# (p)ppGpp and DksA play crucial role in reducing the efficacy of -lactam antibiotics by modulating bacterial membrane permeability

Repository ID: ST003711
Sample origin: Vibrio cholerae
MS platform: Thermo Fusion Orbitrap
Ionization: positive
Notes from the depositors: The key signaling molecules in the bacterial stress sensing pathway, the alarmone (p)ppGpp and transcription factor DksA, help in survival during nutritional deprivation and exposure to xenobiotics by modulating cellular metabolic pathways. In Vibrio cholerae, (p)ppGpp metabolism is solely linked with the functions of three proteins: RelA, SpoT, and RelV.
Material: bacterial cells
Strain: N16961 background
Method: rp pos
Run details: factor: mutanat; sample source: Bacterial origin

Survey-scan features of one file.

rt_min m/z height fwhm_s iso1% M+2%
9.02 265.1411 7.8e3 34 - -
9.02 282.2792 7.3e3 197 - -
9.02 221.1170 7.1e3 21 - -
9.02 205.1217 6.1e3 21 - -
9.02 318.1444 5.8e3 16 - -
9.02 203.0526 4.6e3 16 - -
9.05 307.1157 1.6e4 14 - -
9.05 140.0319 1.3e4 41 - -
9.05 189.0889 8.7e3 27 - -
9.05 225.0886 8.4e3 11 - -
9.05 185.0807 8.2e3 44 - -
9.05 441.2095 6.8e3 11 - -
9.05 306.2428 5.5e3 20 - -
9.08 184.0581 3.1e4 105 - -
9.08 239.1252 2.7e4 9 - -
9.08 367.2691 1.6e4 9 - -
9.08 197.1148 1.0e4 64 - -
9.08 359.2106 8.8e3 50 - -
9.08 127.9794 7.3e3 12 - -
9.08 130.0863 6.3e3 51 - -
9.08 253.1795 6.2e3 21 - -
9.08 137.0296 5.2e3 27 - -
9.11 179.1043 2.1e4 7 - -
9.11 206.1023 1.5e4 108 - -
9.11 389.2511 1.2e4 7 - -
9.11 103.9782 9.5e3 174 - -
9.11 225.1962 8.5e3 103 - -
9.11 259.2268 6.7e3 43 - -
9.11 149.1325 5.6e3 39 - -
9.14 163.0390 2.8e4 9 - -
9.14 181.0496 2.0e4 16 - -
9.14 80.9480 1.8e4 197 - -
9.14 115.1118 1.8e4 18 - -
9.14 223.1304 1.7e4 27 - -
9.14 120.9807 1.4e4 21 - -
9.14 277.2651 1.1e4 80 - -
9.14 163.1118 8.7e3 30 - -
9.17 279.1202 2.9e4 9 - -
9.17 251.1283 1.6e4 14 - -
9.17 288.1806 1.1e4 18 - -
9.17 231.1001 9.4e3 18 - -
9.17 207.0628 7.9e3 27 - -
9.17 313.1987 7.0e3 53 - -
9.20 315.1340 2.8e4 7 - -
9.20 191.1642 2.7e4 7 - -
9.20 167.1067 2.3e4 37 - -
9.20 193.1224 2.1e4 20 - -
9.20 207.1367 9.3e3 37 - -
9.20 81.0172 8.1e3 39 - -
9.20 218.0280 6.2e3 36 - -
9.20 229.1436 6.0e3 9 - -
9.20 253.2163 5.6e3 20 - -
9.23 195.1016 3.5e4 7 - -
9.23 209.1148 3.2e4 12 - -
9.23 243.1955 2.4e4 7 - -
9.23 455.2252 1.8e4 7 - -
9.23 285.1098 1.8e4 7 - -
9.23 305.1359 1.8e4 12 - -
9.23 187.1329 1.3e4 27 - -
9.23 235.1333 1.2e4 14 - -
9.23 215.1045 1.1e4 18 - -
9.23 341.2664 9.2e3 85 - -
9.23 229.1799 9.0e3 16 - -
9.23 175.1329 7.3e3 35 - -
9.23 161.0961 6.5e3 11 - -
9.23 158.9631 5.3e3 23 - -
9.26 482.3242 2.9e4 23 25 -
9.26 137.0962 1.2e4 46 - -
9.26 151.0452 1.1e4 131 - -
9.26 299.1255 1.1e4 36 - -
9.26 241.1799 1.0e4 11 - -
9.29 253.0836 3.3e4 7 - -
9.29 121.1013 1.6e4 11 - -
9.29 185.0961 1.6e4 9 - -
9.29 243.1356 9.1e3 27 - -
9.29 201.1485 8.6e3 348 - -
9.29 162.9737 8.4e3 87 - -
9.29 333.1680 7.2e3 12 - -
9.32 135.0805 3.5e4 7 - -
9.32 245.1148 3.2e4 9 - -
9.32 261.1460 2.8e4 11 - -
9.32 225.1486 2.5e4 16 - -
9.32 353.2298 1.0e4 7 - -
9.32 207.1375 9.5e3 35 - -
9.32 394.3471 7.6e3 28 - -
9.32 227.1642 7.5e3 48 - -
9.32 339.3453 6.2e3 11 - -
9.32 313.2738 5.8e3 34 - -
9.35 393.2976 2.0e4 32 - -
9.35 205.1224 1.6e4 32 - -
9.35 537.3950 1.2e4 14 - -
9.35 174.1278 1.2e4 14 - -
9.35 742.4718 9.4e3 11 - -
9.35 766.4695 8.4e3 11 - -
9.35 349.1811 7.6e3 21 - -
9.35 325.1624 6.5e3 11 - -
9.38 177.1274 2.3e4 12 - -
9.38 263.1640 9.8e3 28 - -
9.41 393.1884 1.7e4 12 - -
9.41 142.9494 7.5e3 147 - -
9.44 225.1486 2.9e4 16 - -
9.44 437.3119 2.3e4 7 - -
9.44 291.1942 2.2e4 7 - -
9.44 434.2063 1.5e4 12 - -
9.44 659.4798 1.4e4 7 - -
9.44 329.0052 1.0e4 7 - -
9.44 372.3191 9.6e3 108 - -
9.47 382.2096 2.5e4 7 - -
9.47 560.3673 1.9e4 7 - -
9.47 423.3236 1.8e4 7 - -
9.47 214.2529 1.6e4 9 - -
9.50 87.0442 2.7e4 7 - -
9.50 69.0700 1.4e4 313 - -
9.50 213.1486 8.0e3 19 - -
9.53 257.1148 2.7e4 7 - -
9.53 341.3163 2.5e4 5 - -
9.53 165.1274 1.5e4 30 - -
9.53 167.1431 1.4e4 74 - -
9.55 321.1309 2.9e4 7 - -
9.55 184.0580 2.2e4 39 - -
9.55 263.0562 1.8e4 16 - -
9.55 237.1836 1.6e4 20 - -
9.55 239.1250 1.2e4 11 - -
9.55 147.1200 1.0e4 46 - -
9.55 540.4469 1.0e4 7 - -
9.55 457.3502 9.6e3 11 - -
9.58 157.0836 3.2e4 82 - -
9.58 325.2713 1.8e4 11 - -
9.58 162.9912 1.8e4 9 - -
9.58 227.2005 1.7e4 80 - -
9.58 194.1176 1.3e4 78 - -
9.58 277.0718 1.2e4 14 - -
9.58 123.1169 9.6e3 34 - -
9.58 496.4208 8.8e3 9 - -
9.61 271.1304 3.4e4 9 - -
9.61 379.2819 1.8e4 14 - -
9.61 293.1358 1.7e4 9 - -
9.61 259.1303 1.3e4 9 - -
9.61 140.0319 1.0e4 25 - -
9.61 249.1489 1.0e4 18 - -
9.61 154.9557 9.9e3 21 - -
9.61 221.1900 8.7e3 28 - -
9.64 141.0911 1.4e4 32 - -
9.64 303.2894 1.3e4 16 - -
9.64 174.1278 7.0e3 11 - -
9.67 347.1842 1.7e4 14 - -
9.67 189.1274 1.5e4 16 - -
9.67 823.4827 1.3e4 28 - -
9.67 349.1809 1.0e4 55 - -
9.67 175.9852 9.7e3 52 - -
9.67 221.1173 9.7e3 12 - -
9.67 365.1056 9.6e3 34 - -
9.67 120.9806 8.6e3 16 - -
9.67 245.0784 7.3e3 21 - -
9.67 197.1148 6.1e3 14 - -
9.70 270.2792 1.8e4 25 - -
9.70 186.1853 1.6e4 9 - -
9.70 207.1377 1.6e4 18 - -
9.70 251.1615 1.4e4 18 - -
9.70 206.1023 1.2e4 84 - -
9.70 144.1383 1.1e4 87 - -
9.70 131.9614 9.3e3 39 - -
9.70 243.1955 8.6e3 9 - -
9.70 828.4005 7.2e3 12 - -
9.73 441.2976 3.4e4 87 - -
9.73 129.1275 3.4e4 16 - -
9.73 845.4643 1.1e4 25 - -
9.73 792.4842 8.4e3 18 - -
9.73 148.9745 7.2e3 9 - -
9.76 150.1125 3.4e4 160 - -
9.76 242.2479 3.1e4 12 - -
9.76 244.2272 2.8e4 7 - -
9.76 163.0795 2.6e4 105 - -
9.76 255.0588 2.6e4 44 - -
9.76 253.1800 1.8e4 11 - -
9.76 806.4182 1.6e4 37 - -
9.76 763.4491 1.3e4 30 51 -
9.76 295.1516 1.2e4 11 - -
9.76 435.4423 1.1e4 9 - -
9.76 103.9782 8.7e3 25 - -
9.76 197.0178 7.6e3 23 - -
9.76 819.4481 7.0e3 20 - -
9.79 695.4857 3.1e4 52 - -
9.79 740.5118 2.7e4 20 - -
9.79 373.3789 2.5e4 18 - -
9.79 555.2567 2.0e4 16 - -
9.79 371.1628 1.4e4 41 - -
9.79 426.2616 1.4e4 11 - -
9.79 531.2591 1.3e4 11 - -
9.79 378.7412 7.6e3 18 - -
9.79 343.1316 7.5e3 21 - -
9.79 113.0962 7.1e3 11 - -
9.79 148.9758 7.1e3 18 - -
9.82 553.2410 2.2e4 12 - -
9.82 187.1117 1.6e4 21 - -
9.82 317.3245 1.3e4 9 - -
9.82 442.3011 1.0e4 73 - -
9.85 180.0511 1.5e4 151 - -
9.85 214.1131 1.2e4 59 - -
9.85 289.1800 8.6e3 9 - -
9.85 153.0911 6.6e3 11 - -
9.88 370.2511 2.9e4 41 - -
9.88 253.1409 2.3e4 18 - -
9.88 168.9803 1.7e4 146 - -
9.88 800.4750 1.1e4 30 - -
9.88 776.4245 9.6e3 36 - -
9.88 162.9737 8.9e3 43 - -
9.88 105.0398 8.2e3 131 - -
9.91 367.2092 2.7e4 7 - -
9.91 371.3633 2.2e4 9 - -
9.91 337.0750 2.0e4 11 - -
9.91 307.1907 1.3e4 66 - -
9.91 94.0652 1.1e4 37 - -
9.91 353.1723 9.1e3 11 - -
9.91 120.9807 9.1e3 9 - -
9.91 739.4499 8.9e3 36 - -
9.94 371.3268 3.5e4 7 - -
9.94 293.2085 2.5e4 5 - -
9.94 325.2714 1.8e4 9 - -
9.94 288.2534 1.7e4 12 - -
9.94 272.2041 1.4e4 37 - -
9.94 320.3160 1.4e4 44 - -
9.94 656.4261 1.1e4 21 - -
9.94 595.9199 9.3e3 20 - -
9.94 713.5152 8.4e3 14 - -
9.97 308.2948 3.2e4 9 - -
9.97 289.1410 2.5e4 5 - -
9.97 209.1536 2.5e4 11 - -
9.97 331.1882 2.0e4 7 - -
9.97 335.2193 1.5e4 14 - -
9.97 303.2894 1.5e4 7 - -
9.97 267.0327 1.2e4 105 - -
9.97 277.2651 8.7e3 32 - -
10.00 376.3058 2.2e4 7 - -
10.00 247.1695 2.0e4 9 - -
10.00 584.4733 1.6e4 7 - -
10.00 696.4890 1.5e4 48 - -
10.00 921.5077 1.4e4 9 83 -
10.00 735.4741 1.4e4 61 - -
10.00 760.4521 1.3e4 48 - -
10.00 267.1955 1.2e4 7 - -
10.00 816.4470 1.2e4 37 - -
10.00 735.4957 1.1e4 21 - -
10.00 282.2792 1.1e4 7 - -
10.00 343.1881 1.1e4 37 - -
10.00 121.0165 9.0e3 43 - -
10.00 233.0769 8.3e3 34 - -
10.00 636.4500 7.5e3 12 - -
10.00 783.5142 7.4e3 12 - -
10.03 257.1511 3.4e4 9 - -
10.03 678.5069 3.3e4 41 - -
10.03 501.3761 3.1e4 7 - -
10.03 221.1173 3.1e4 5 - -
10.03 213.1849 2.6e4 36 - -
10.03 496.4209 2.1e4 7 - -
10.03 775.4208 1.9e4 57 - -
10.03 545.4024 1.8e4 7 - -
10.03 540.4469 1.8e4 7 - -
10.03 463.4734 1.2e4 7 - -
10.06 340.3575 3.4e4 20 29 -
10.06 505.2537 2.4e4 28 - -
10.06 312.1967 1.4e4 37 - -
10.06 754.4787 1.0e4 20 - -
10.06 380.7142 9.4e3 11 - -
10.09 267.1566 3.4e4 14 - -
10.09 233.1538 2.7e4 9 - -
10.09 759.4476 2.7e4 43 - -
10.09 275.2008 2.5e4 37 - -
10.09 710.4725 2.0e4 53 47 -
10.09 573.9068 1.7e4 12 57 -
10.09 372.7277 1.7e4 28 - -
10.09 272.2584 1.6e4 9 - -
10.09 321.2062 1.2e4 32 - -
10.09 289.2737 1.2e4 80 - -
10.09 313.1988 9.9e3 44 - -
10.09 801.4367 9.2e3 28 - -
10.12 237.1852 3.5e4 11 - -
10.12 771.5147 3.4e4 89 - -
10.12 734.4707 3.2e4 57 - -
10.12 720.4899 2.5e4 57 - -
10.12 320.2925 2.5e4 9 - -
10.12 279.2319 1.9e4 11 - -
10.12 269.2116 1.9e4 34 - -
10.12 551.8938 1.8e4 16 75 -
10.12 679.5105 1.5e4 43 - -
10.12 259.2057 1.5e4 9 - -
10.12 273.1852 1.0e4 30 - -
10.12 202.0331 9.7e3 46 - -
10.12 120.9808 9.3e3 46 - -
10.12 351.0907 8.3e3 12 - -
10.12 758.4815 8.2e3 12 - -
10.15 242.2479 3.3e4 9 - -
10.15 259.1904 2.1e4 20 - -
10.15 791.4811 1.9e4 43 - -
10.15 554.3714 1.6e4 12 - -
10.15 434.3607 1.4e4 11 - -
10.15 722.4882 1.1e4 23 128 -
10.15 695.4627 9.0e3 32 - -
10.15 589.5191 8.5e3 39 - -
10.15 304.2300 8.0e3 27 - -
10.18 191.1430 3.1e4 11 - -
10.18 529.8805 2.1e4 14 59 -
10.18 790.4308 1.2e4 53 - -
10.18 774.4580 8.5e3 7 - -
10.18 616.4996 8.1e3 20 - -
10.18 237.2213 7.7e3 18 - -
10.21 217.1587 3.3e4 9 - -
10.21 352.2483 2.5e4 7 - -
10.21 532.3579 1.5e4 14 - -
10.21 317.2113 1.2e4 43 - -
10.21 225.1845 1.1e4 48 - -
10.21 243.1955 1.0e4 16 - -
10.21 366.3732 9.0e3 11 - -
10.21 747.5737 8.9e3 34 - -
10.21 105.0398 7.4e3 16 - -
10.24 181.0495 3.1e4 7 - -
10.24 712.5119 2.3e4 39 - -
10.24 794.5178 1.4e4 16 - -
10.24 505.3898 1.1e4 11 - -
10.24 660.4600 8.7e3 21 - -
10.27 734.5329 1.4e4 28 - -
10.27 510.3451 1.3e4 9 - -
10.27 767.5627 1.3e4 64 - -
10.27 303.1956 1.1e4 53 - -
10.27 785.4631 1.1e4 80 - -
10.27 560.4707 9.7e3 27 - -
10.30 315.1944 2.6e4 12 - -
10.30 507.8674 2.3e4 12 59 -
10.30 389.1118 2.3e4 7 - -
10.30 289.2163 1.9e4 21 - -
10.30 297.0825 1.3e4 39 - -
10.30 378.8512 1.2e4 7 - -
10.30 285.1851 1.0e4 16 - -
10.33 195.1743 2.7e4 9 - -
10.33 539.2616 2.6e4 11 - -
10.33 499.2688 2.4e4 11 - -
10.33 408.3086 2.1e4 7 - -
10.33 277.2162 1.0e4 34 - -
10.33 519.4408 9.8e3 34 - -
10.33 552.5077 8.2e3 39 - -
10.36 357.2611 2.8e4 7 - -
10.36 417.1393 2.6e4 11 - -
10.36 313.2348 2.2e4 9 - -
10.36 401.4102 2.2e4 18 - -
10.36 401.1671 2.2e4 9 - -
10.36 372.3110 2.2e4 7 - -
10.36 485.8543 2.0e4 14 - -
10.36 295.2250 1.9e4 9 - -
10.36 728.5227 1.3e4 34 - -
10.36 261.1852 1.2e4 12 - -
10.36 488.3320 1.1e4 9 - -
10.39 484.3845 3.0e4 9 - -
10.39 334.2976 2.7e4 11 30 -
10.39 445.3136 2.7e4 7 - -
10.39 401.2874 2.6e4 9 - -
10.39 475.2972 2.4e4 14 - -
10.39 489.3400 2.4e4 12 - -
10.39 702.4679 2.2e4 14 - -
10.39 440.3583 2.1e4 9 - -
10.39 587.4651 1.1e4 55 - -
10.39 392.2877 1.1e4 55 - -
10.39 279.1929 8.1e3 20 - -
10.41 449.3602 3.2e4 18 29 -
10.41 523.6563 2.7e4 7 - -
10.41 572.4370 2.4e4 9 - -
10.41 528.4107 2.4e4 9 - -
10.41 463.8414 1.9e4 12 - -
10.41 533.3659 1.8e4 9 - -
10.41 621.4187 1.8e4 9 - -
10.41 616.4629 1.7e4 9 - -
10.41 444.4049 1.6e4 18 - -
10.41 245.0508 1.4e4 146 - -
10.41 631.6113 1.3e4 14 - -
10.41 295.2262 1.1e4 18 - -
10.41 467.2770 1.0e4 25 - -
10.41 774.4587 9.7e3 25 - -
10.41 676.5561 9.5e3 7 - -
10.44 395.2405 2.8e4 9 - -
10.44 390.2851 1.9e4 14 - -
10.44 649.5518 1.7e4 18 - -
10.44 717.9672 1.5e4 16 - -
10.44 399.3946 1.4e4 14 - -
10.44 565.5668 1.3e4 66 - -
10.44 451.8045 1.1e4 7 - -
10.44 269.2101 1.1e4 32 - -
10.44 758.4814 8.0e3 14 - -
10.47 328.3211 3.2e4 11 - -
10.47 709.9817 3.0e4 29 - -
10.47 370.7578 1.7e4 46 - -
10.47 393.2973 1.6e4 78 - -
10.47 496.4445 1.3e4 37 - -
10.50 312.3625 3.1e4 11 - -
10.50 298.3469 1.8e4 14 - -
10.50 414.4305 1.5e4 14 - -
10.50 386.7326 1.2e4 45 - -
10.53 767.6868 3.4e4 7 - -
10.53 354.4094 3.3e4 5 - -
10.53 245.6157 2.8e4 5 - -
10.53 253.2140 2.5e4 11 - -
10.53 457.4364 2.5e4 9 - -
